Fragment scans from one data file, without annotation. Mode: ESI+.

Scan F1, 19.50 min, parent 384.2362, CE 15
strong (>30%): 384.2360
weak (<5%): 209.1173 191.1066 208.1331 302.0564

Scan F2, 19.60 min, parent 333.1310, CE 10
strong (>30%): 333.1310
medium (5-30%): 315.1956
weak (<5%): 197.0463 196.0426 297.1848 315.1599 273.2213 287.2010 315.2317 180.0477

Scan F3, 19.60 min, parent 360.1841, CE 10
strong (>30%): 360.1839
medium (5-30%): 260.0952 337.0743 342.1732
weak (<5%): 319.0637 221.1537 337.1327 355.0857 342.1357 342.2103

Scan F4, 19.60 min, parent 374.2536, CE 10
strong (>30%): 374.2536
weak (<5%): 333.0419 199.0750 355.2631 356.1518 235.1324 334.0461 356.2658 286.1653 333.0644

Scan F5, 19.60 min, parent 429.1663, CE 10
strong (>30%): 429.1673
medium (5-30%): 304.0823
weak (<5%): 406.1476 388.1375 253.1426 253.1790 305.0898 235.1694 411.2025 359.0287

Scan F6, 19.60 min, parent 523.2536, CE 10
strong (>30%): 523.2536
medium (5-30%): 329.2110
weak (<5%): 346.1654 114.0655 347.1476 347.1125 347.1675 178.2283

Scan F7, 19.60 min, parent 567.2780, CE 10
strong (>30%): 567.2801
medium (5-30%): 391.0392 391.2463 409.0493
weak (<5%): 235.8436 275.9582 212.0605 380.4629 489.4855 110.8487

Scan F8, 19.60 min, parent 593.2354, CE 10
strong (>30%): 417.2026 303.1710 593.2350
medium (5-30%): 468.1508 292.1185 291.1707 355.0707

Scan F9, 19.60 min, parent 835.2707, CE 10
strong (>30%): 437.1123
medium (5-30%): 659.2382 835.2695 483.2062 377.0915 178.2284 437.0782
weak (<5%): 806.9182 786.1563 421.1489

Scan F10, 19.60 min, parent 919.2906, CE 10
strong (>30%): 479.1220
medium (5-30%): 497.1332 814.8475 276.7241
weak (<5%): 541.0861 130.8584 213.0159 355.2870 170.7982 520.6284

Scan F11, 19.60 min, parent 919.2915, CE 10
strong (>30%): 479.1221
medium (5-30%): 497.1321 300.1181
weak (<5%): 469.0903 562.3524 802.3441 274.0917 438.2253 371.9666 398.8463

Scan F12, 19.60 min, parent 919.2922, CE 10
strong (>30%): 479.1234
medium (5-30%): 204.0870 186.0764 479.1632
weak (<5%): 205.0903 454.7921 177.1466 145.1195 87.1071 652.1566

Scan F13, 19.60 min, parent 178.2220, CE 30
strong (>30%): 72.9609 132.0888 56.9647 91.0542 160.0548 55.9344 95.8983 127.9798 88.0215 154.9356

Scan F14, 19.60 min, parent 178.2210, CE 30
strong (>30%): 163.0395 150.0670 88.0215 132.0807 132.0569 80.0495 154.9356 81.0528 90.9714 160.0520

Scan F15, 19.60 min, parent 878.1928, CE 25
strong (>30%): 248.0485 291.0307 333.0412 438.1485
medium (5-30%): 292.0385 358.0484 374.0445 347.0571 330.0539 246.0327

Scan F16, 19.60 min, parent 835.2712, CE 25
strong (>30%): 437.1127 377.0916
medium (5-30%): 321.1016 279.0910 307.0858 297.1016 419.1022 333.1016 455.1232 391.1075

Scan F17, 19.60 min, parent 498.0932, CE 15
strong (>30%): 498.0941
medium (5-30%): 322.2017 340.0727 322.0635
weak (<5%): 321.0637 278.0717 322.1131 339.0737 296.0818 396.0639

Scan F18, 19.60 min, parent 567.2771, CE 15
strong (>30%): 567.2780 391.2453
weak (<5%): 391.0375 391.2120

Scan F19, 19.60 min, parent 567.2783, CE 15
strong (>30%): 567.2778 391.2456
weak (<5%): 391.0391 409.0490 178.2271

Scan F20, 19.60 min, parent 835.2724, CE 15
strong (>30%): 437.1129
medium (5-30%): 377.0919 483.2070 659.2397
weak (<5%): 447.1538 107.8962 497.0684 188.0169

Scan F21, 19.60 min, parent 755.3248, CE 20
strong (>30%): 466.2339 642.2659
medium (5-30%): 517.1818
weak (<5%): 341.1498

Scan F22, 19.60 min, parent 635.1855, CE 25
strong (>30%): 465.1903

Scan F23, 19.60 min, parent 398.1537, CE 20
strong (>30%): 254.0830 223.1307 253.0797
medium (5-30%): 280.0988 269.9727 172.0970 199.0729
weak (<5%): 223.1684 358.1173 376.1263

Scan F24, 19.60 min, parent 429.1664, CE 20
strong (>30%): 304.0820
medium (5-30%): 305.0898 429.1677 253.1418 306.0979
weak (<5%): 253.1946 354.2511

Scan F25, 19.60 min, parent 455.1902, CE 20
strong (>30%): 279.1573
medium (5-30%): 455.1904 321.0635 261.1481
weak (<5%): 263.0919 195.0654 303.0533 263.0583

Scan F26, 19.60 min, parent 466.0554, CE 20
strong (>30%): 347.0570 248.0485 291.0307 348.0638 292.0385 306.0541
medium (5-30%): 220.0535 360.0649 332.0708 246.0328

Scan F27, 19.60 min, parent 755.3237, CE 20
strong (>30%): 466.2335 642.2656
medium (5-30%): 178.2142 517.1818

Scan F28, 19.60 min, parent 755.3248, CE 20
strong (>30%): 466.2339 642.2657
weak (<5%): 517.1794 341.1489 466.1953

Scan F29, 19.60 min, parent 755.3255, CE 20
strong (>30%): 466.2339
medium (5-30%): 642.2654 416.2302
weak (<5%): 517.1827 389.0648 341.1494

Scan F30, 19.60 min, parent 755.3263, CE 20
strong (>30%): 466.2345
medium (5-30%): 642.2671 416.2296
weak (<5%): 517.1812

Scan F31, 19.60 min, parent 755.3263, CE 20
strong (>30%): 466.2343
medium (5-30%): 642.2661 416.2267
weak (<5%): 517.1816 341.1502

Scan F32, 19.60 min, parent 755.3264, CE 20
strong (>30%): 466.2342
medium (5-30%): 642.2662 517.1837 416.2299

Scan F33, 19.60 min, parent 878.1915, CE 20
strong (>30%): 438.1468 466.0540 248.0469
medium (5-30%): 291.0291 482.1370 402.0374 292.0367 358.0476 467.0612 439.1497

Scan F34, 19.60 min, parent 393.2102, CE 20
strong (>30%): 393.2099

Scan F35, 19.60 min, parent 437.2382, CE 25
strong (>30%): 437.2368
weak (<5%): 261.1106 298.2021 214.1440 116.8973 404.1232 149.0967 158.1502 58.9058 433.8261

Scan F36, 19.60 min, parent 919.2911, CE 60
strong (>30%): 207.0539 321.1007 189.0434 339.1114
medium (5-30%): 201.0434 219.0539 230.0698 56.9649 212.0593 344.1170

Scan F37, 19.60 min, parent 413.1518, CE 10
strong (>30%): 122.0274
medium (5-30%): 283.1264 413.1491 292.1317 353.1431 237.1126 274.1210 390.0650

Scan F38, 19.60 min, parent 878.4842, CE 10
strong (>30%): 387.2238 878.4824 330.2025
medium (5-30%): 388.2265 500.3072 444.2449 614.3499
weak (<5%): 501.3109 818.9500 349.1924

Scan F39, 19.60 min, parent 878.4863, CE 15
strong (>30%): 387.2239 330.2024
medium (5-30%): 268.1657 500.3078 878.4835 388.2266 211.1443 183.1493 818.9500
weak (<5%): 313.1497

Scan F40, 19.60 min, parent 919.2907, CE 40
strong (>30%): 321.1010
medium (5-30%): 303.0899 339.1110 479.1219 70.0651 363.1112
weak (<5%): 344.1172 391.1071 86.0964

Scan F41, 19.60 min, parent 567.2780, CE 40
strong (>30%): 391.2451
weak (<5%): 433.2563 373.2335 204.9330

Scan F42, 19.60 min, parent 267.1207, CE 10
strong (>30%): 267.1209
weak (<5%): 249.1127

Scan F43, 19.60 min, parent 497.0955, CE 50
strong (>30%): 277.0731 275.0574 189.0055
medium (5-30%): 227.0211 225.0055 265.0366 293.0681 321.0636 249.0417 170.9950

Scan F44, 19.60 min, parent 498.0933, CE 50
strong (>30%): 278.0714 276.0557
medium (5-30%): 294.0663 228.0188 226.0034 250.0399 190.0031 266.0349 240.0191 268.0507

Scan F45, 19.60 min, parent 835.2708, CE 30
strong (>30%): 279.0910 377.0913 321.1014 437.1128 297.1015 307.0857
medium (5-30%): 261.0804 391.1078 303.0913 349.0960

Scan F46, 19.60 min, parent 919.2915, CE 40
strong (>30%): 321.1012
medium (5-30%): 303.0906 339.1118 479.1228 363.1117
weak (<5%): 344.1171

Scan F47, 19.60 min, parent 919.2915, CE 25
strong (>30%): 479.1227
medium (5-30%): 321.1012
weak (<5%): 497.1334 363.1119

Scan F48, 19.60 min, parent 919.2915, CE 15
strong (>30%): 479.1228
weak (<5%): 497.1335

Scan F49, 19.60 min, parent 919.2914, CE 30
strong (>30%): 479.1228 321.1013
medium (5-30%): 363.1119 339.1118 303.0906
weak (<5%): 497.1338 419.1015

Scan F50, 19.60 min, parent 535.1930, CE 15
strong (>30%): 299.1281
medium (5-30%): 281.1174

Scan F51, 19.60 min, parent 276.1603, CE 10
strong (>30%): 276.1603
weak (<5%): 276.1249

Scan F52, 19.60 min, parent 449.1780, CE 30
strong (>30%): 449.1780
weak (<5%): 61.0391 287.1250 273.1596 213.0540 286.1173 273.1456 291.1089 121.0641 135.1162

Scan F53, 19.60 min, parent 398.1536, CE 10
strong (>30%): 398.1536
weak (<5%): 253.0797

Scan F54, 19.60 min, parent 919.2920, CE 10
strong (>30%): 479.1229
weak (<5%): 497.1337

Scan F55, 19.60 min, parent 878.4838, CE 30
strong (>30%): 183.1483 155.0806 70.0647 86.0955 211.1433 330.2017 268.1648 313.1499 127.0857
medium (5-30%): 232.0919

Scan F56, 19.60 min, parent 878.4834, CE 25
strong (>30%): 183.1473 330.2007 268.1639 387.2224 211.1423 70.0631 155.0795 86.0944 240.1690 313.1491

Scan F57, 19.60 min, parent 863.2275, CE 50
strong (>30%): 275.0578 293.0684 317.0684 247.0628
medium (5-30%): 193.0522 175.0416 56.9632 335.0791 249.0786 265.0734

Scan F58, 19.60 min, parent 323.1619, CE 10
strong (>30%): 323.1620
weak (<5%): 168.1018 182.1175

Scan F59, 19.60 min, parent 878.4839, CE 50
strong (>30%): 70.0647 86.0960 72.0803 183.1488 127.0861
medium (5-30%): 214.0818 155.0811 232.0924 145.0603 60.0439

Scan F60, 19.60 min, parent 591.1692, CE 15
strong (>30%): 415.1366 591.1686

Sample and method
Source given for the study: Homo sapiens
Dataset: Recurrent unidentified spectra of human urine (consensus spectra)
